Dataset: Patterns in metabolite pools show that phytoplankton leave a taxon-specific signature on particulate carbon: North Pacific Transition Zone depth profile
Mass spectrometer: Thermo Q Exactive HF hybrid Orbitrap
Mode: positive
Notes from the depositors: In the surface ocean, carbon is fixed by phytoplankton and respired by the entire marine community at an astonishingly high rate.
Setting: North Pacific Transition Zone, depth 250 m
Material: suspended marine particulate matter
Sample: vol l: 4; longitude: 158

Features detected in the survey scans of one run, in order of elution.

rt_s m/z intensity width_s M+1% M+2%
748 243.207 3.0e4 52 - -
748 211.057 3.8e4 5 - -
748 97.065 3.4e4 105 - -
748 523.103 2.7e4 7 - -
749 377.146 8.1e4 10 - -
749 171.076 4.7e4 8 - -
749 95.049 2.6e4 24 - -
750 102.055 8.6e4 9 - -
750 371.187 6.1e4 9 - -
750 129.077 5.8e4 64 - -
750 417.156 4.3e4 9 - -
750 417.125 3.0e4 8 - -
750 132.066 2.7e4 12 - -
750 434.138 2.7e4 6 - -
750 151.050 2.7e4 16 - -
751 145.097 1.5e5 6 - -
751 99.092 1.5e5 6 - -
751 194.010 1.4e5 4 - -
751 125.107 1.4e5 216 - -
751 76.076 1.4e5 6 - -
751 143.082 1.4e5 221 - -
751 100.051 1.3e5 4 - -
751 114.067 1.3e5 4 - -
751 168.113 1.2e5 4 - -
751 84.056 1.2e5 4 - -
751 136.087 1.2e5 214 - -
751 138.103 1.2e5 4 - -
751 105.066 1.2e5 6 - -
751 196.007 1.1e5 9 - -
751 167.093 1.0e5 15 - -
751 100.040 9.7e4 10 - -
751 140.118 9.6e4 4 - -
751 170.093 9.6e4 4 - -
751 151.098 9.3e4 19 - -
751 103.051 8.9e4 5 - -
751 150.103 8.6e4 7 - -
751 210.160 8.2e4 235 - -
751 139.098 8.0e4 6 - -
751 138.066 7.9e4 129 - -
751 85.040 7.8e4 6 - -
751 88.087 7.1e4 5 - -
751 127.062 7.0e4 12 - -
751 153.077 6.9e4 216 - -
751 141.102 6.8e4 6 - -
751 89.035 6.8e4 6 - -
751 157.097 6.6e4 9 - -
751 156.991 6.4e4 6 - -
751 88.051 6.3e4 71 - -
751 127.098 6.0e4 4 - -
751 127.050 5.9e4 98 - -
751 168.077 5.6e4 132 - -
751 85.051 5.6e4 92 - -
751 181.108 5.6e4 17 - -
751 130.134 5.5e4 22 - -
751 119.083 5.5e4 17 - -
751 172.133 4.9e4 218 - -
751 86.097 4.9e4 5 - -
751 72.045 4.9e4 50 - -
751 108.056 4.8e4 3 - -
751 155.082 4.4e4 96 - -
751 115.051 4.4e4 71 - -
751 114.055 4.2e4 91 - -
751 180.113 4.2e4 59 - -
751 179.093 4.1e4 45 - -
751 191.093 3.9e4 119 - -
751 169.097 3.8e4 144 - -
751 182.093 3.7e4 51 - -
751 154.061 3.6e4 16 - -
751 137.082 3.6e4 61 - -
751 155.118 3.5e4 7 - -
751 187.108 3.4e4 211 - -
751 136.062 3.2e4 119 - -
751 118.062 2.8e4 17 - -
751 194.129 2.8e4 28 - -
751 164.118 2.5e4 21 - -
752 207.124 6.3e4 132 - -
752 564.129 4.1e4 10 - -
752 415.107 3.5e4 7 - -
752 236.113 3.2e4 6 - -
752 222.149 3.0e4 40 - -
752 158.081 2.9e4 49 - -
753 413.110 7.6e4 11 - -
753 167.082 3.3e4 54 - -
754 195.121 4.3e4 59 - -
755 94.546 1.3e5 33 - -
756 365.207 7.0e4 201 - -
756 127.070 3.3e4 215 - -
756 274.274 3.1e4 104 - -
756 162.076 3.1e4 7 - -
757 183.037 4.5e4 13 - -
757 152.039 3.0e4 73 - -
757 286.977 2.5e4 17 - -
758 184.073 6.9e4 15 - -
758 156.102 2.8e4 58 - -
758 279.019 2.5e4 11 - -
759 91.030 3.2e4 84 - -
759 115.059 3.1e4 18 - -
759 120.973 2.9e4 42 - -
759 103.051 2.8e4 6 - -
759 647.885 2.6e4 12 - -
